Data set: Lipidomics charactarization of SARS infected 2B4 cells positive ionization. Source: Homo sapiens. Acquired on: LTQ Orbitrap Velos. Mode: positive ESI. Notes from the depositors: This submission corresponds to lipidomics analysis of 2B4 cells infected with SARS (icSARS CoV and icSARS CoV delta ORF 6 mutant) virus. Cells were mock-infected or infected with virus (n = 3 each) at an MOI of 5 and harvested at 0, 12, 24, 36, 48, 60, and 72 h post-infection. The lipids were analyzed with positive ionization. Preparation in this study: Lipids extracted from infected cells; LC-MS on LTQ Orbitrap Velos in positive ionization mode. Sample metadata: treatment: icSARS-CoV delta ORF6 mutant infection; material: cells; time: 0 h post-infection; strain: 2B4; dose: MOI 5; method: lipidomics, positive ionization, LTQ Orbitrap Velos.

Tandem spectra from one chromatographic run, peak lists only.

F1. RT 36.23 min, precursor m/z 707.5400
mass  rel. int. [%]
184.009  100.0
185.011  19.8
583.501  6.1
595.343  3.8
651.414  33.9
689.579  3.0

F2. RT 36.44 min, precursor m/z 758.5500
mass  rel. int. [%]
183.996  100.0
184.976  23.9
185.984  10.7
699.482  3.0

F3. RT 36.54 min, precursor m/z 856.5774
mass  rel. int. [%]
183.988  100.0
184.975  4.0
657.598  12.6
671.640  3.2
769.525  4.0
776.531  3.4
796.535  12.5
797.533  8.4
838.716  5.2
839.750  2.5

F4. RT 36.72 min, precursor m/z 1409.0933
mass  rel. int. [%]
703.572  61.3
704.701  9.2
705.676  8.5
706.560  76.8
717.615  3.7
720.654  8.4
886.749  2.3
887.706  3.9
888.679  8.5
889.605  100.0

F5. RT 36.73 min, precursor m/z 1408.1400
mass  rel. int. [%]
686.584  3.6
703.578  55.3
704.587  100.0
705.601  62.1
718.634  7.1
719.683  3.2
886.670  30.8
887.659  75.4
888.639  58.4
889.545  3.2

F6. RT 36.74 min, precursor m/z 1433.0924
mass  rel. int. [%]
685.670  2.8
703.606  59.1
717.750  2.8
730.547  75.9
744.573  9.7
913.616  100.0
914.365  2.9

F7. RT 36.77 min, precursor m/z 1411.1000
mass  rel. int. [%]
703.609  35.0
704.594  66.7
705.614  44.1
706.566  46.7
707.547  76.2
708.533  42.0
721.599  9.6
889.655  39.7
890.617  100.0
891.621  74.7

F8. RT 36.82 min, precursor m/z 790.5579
mass  rel. int. [%]
184.008  14.9
591.622  2.2
605.575  100.0
649.541  25.2
772.570  2.7

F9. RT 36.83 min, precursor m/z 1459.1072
mass  rel. int. [%]
703.550  53.1
717.598  2.3
756.531  73.6
770.556  8.8
939.585  100.0

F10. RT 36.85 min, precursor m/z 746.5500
mass  rel. int. [%]
184.016  100.0
185.014  22.8
186.035  10.3
359.305  6.0
362.245  56.3
385.276  21.7
388.225  21.0
605.608  9.5
687.507  5.3
728.513  14.9

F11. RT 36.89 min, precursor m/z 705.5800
mass  rel. int. [%]
184.021  100.0
185.026  33.5
186.050  14.3
687.578  18.4

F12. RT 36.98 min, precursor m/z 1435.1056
mass  rel. int. [%]
685.593  2.6
703.588  58.3
704.568  3.1
717.669  2.7
731.568  2.2
732.585  73.1
746.608  8.3
914.685  5.1
915.650  100.0

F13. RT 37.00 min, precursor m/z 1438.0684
mass  rel. int. [%]
706.565  94.4
720.563  14.5
732.581  100.0
733.519  5.9
734.582  7.1
746.584  14.8
889.633  5.8
915.661  6.4
917.648  8.4
1379.136  6.7

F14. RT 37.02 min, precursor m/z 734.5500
mass  rel. int. [%]
184.000  100.0
184.987  26.0
186.006  10.6
376.244  2.2

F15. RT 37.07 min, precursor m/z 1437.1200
mass  rel. int. [%]
703.590  56.2
704.588  59.3
705.590  40.2
730.557  14.7
732.554  61.2
733.582  76.3
734.577  72.0
915.685  43.1
916.639  100.0
917.653  87.2

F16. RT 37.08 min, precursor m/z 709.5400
mass  rel. int. [%]
184.012  100.0
185.013  43.4
186.026  33.1
186.995  5.1

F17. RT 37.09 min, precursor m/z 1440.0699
mass  rel. int. [%]
706.549  58.5
707.557  83.5
708.548  54.5
721.601  10.6
722.545  9.1
732.593  49.0
733.574  100.0
734.575  64.5
747.645  10.2
1381.109  10.2

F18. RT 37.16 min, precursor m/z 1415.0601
mass  rel. int. [%]
706.560  42.4
707.567  93.5
708.566  100.0
709.541  42.6
720.617  4.6
721.590  11.8
722.567  14.1
723.577  5.7
891.660  7.1
1356.036  6.0

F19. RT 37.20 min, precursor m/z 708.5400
mass  rel. int. [%]
184.022  100.0
185.022  29.7
186.010  13.5

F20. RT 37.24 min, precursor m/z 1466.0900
mass  rel. int. [%]
706.583  4.3
732.609  59.8
733.603  100.0
734.605  61.8
746.592  7.2
747.597  14.1
748.625  8.8
760.645  5.7
916.687  4.6
1407.176  5.0

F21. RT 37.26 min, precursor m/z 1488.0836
mass  rel. int. [%]
706.596  73.4
720.594  11.0
732.595  52.8
746.666  8.7
756.607  56.4
770.652  9.9
782.642  100.0
796.645  13.5
967.770  8.2
1429.115  8.0

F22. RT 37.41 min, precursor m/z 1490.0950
mass  rel. int. [%]
707.550  6.3
732.571  85.1
733.577  8.8
746.561  12.9
757.552  7.9
758.588  100.0
772.607  12.0
783.590  6.8
941.746  6.5
1431.072  6.4

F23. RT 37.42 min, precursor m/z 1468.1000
mass  rel. int. [%]
703.599  18.0
732.551  21.9
733.567  74.9
734.570  100.0
735.557  69.1
736.581  31.7
764.666  27.0
765.553  24.4
947.634  19.1
948.691  29.8

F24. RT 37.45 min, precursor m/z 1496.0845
mass  rel. int. [%]
706.583  4.0
732.600  87.8
746.626  13.5
764.601  100.0
778.615  12.6
790.717  5.8
915.706  7.3
947.686  4.8
1437.109  4.7

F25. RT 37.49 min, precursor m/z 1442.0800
mass  rel. int. [%]
706.585  37.5
707.659  59.9
708.580  100.0
709.551  47.0
710.616  20.1
732.702  22.4
733.681  67.3
734.580  96.1
735.671  66.2
736.667  29.8

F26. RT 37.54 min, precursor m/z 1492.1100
mass  rel. int. [%]
732.587  65.5
733.574  94.9
734.577  47.3
746.616  8.1
747.680  14.0
758.599  50.6
759.604  100.0
760.602  77.3
773.584  11.8
1433.010  11.5

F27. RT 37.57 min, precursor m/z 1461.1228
mass  rel. int. [%]
703.599  55.1
728.572  6.6
729.664  10.6
732.621  7.1
754.628  5.7
755.662  5.3
758.614  82.8
772.612  7.2
915.620  8.9
941.672  100.0

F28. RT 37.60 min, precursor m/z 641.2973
mass  rel. int. [%]
249.207  2.6
267.236  62.0
339.966  18.8
528.280  2.2
583.347  3.1
584.347  26.3
585.426  12.7
624.222  100.0

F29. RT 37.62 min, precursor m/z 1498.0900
mass  rel. int. [%]
732.593  68.3
733.580  80.9
734.593  41.4
746.604  11.1
747.641  11.2
764.591  49.1
765.561  99.2
766.577  100.0
779.676  10.5
1439.132  10.5

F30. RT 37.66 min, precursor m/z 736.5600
mass  rel. int. [%]
184.026  100.0
185.016  49.3
186.014  51.7
187.013  15.0
188.048  2.9
595.512  4.1
677.514  3.2
718.532  3.1
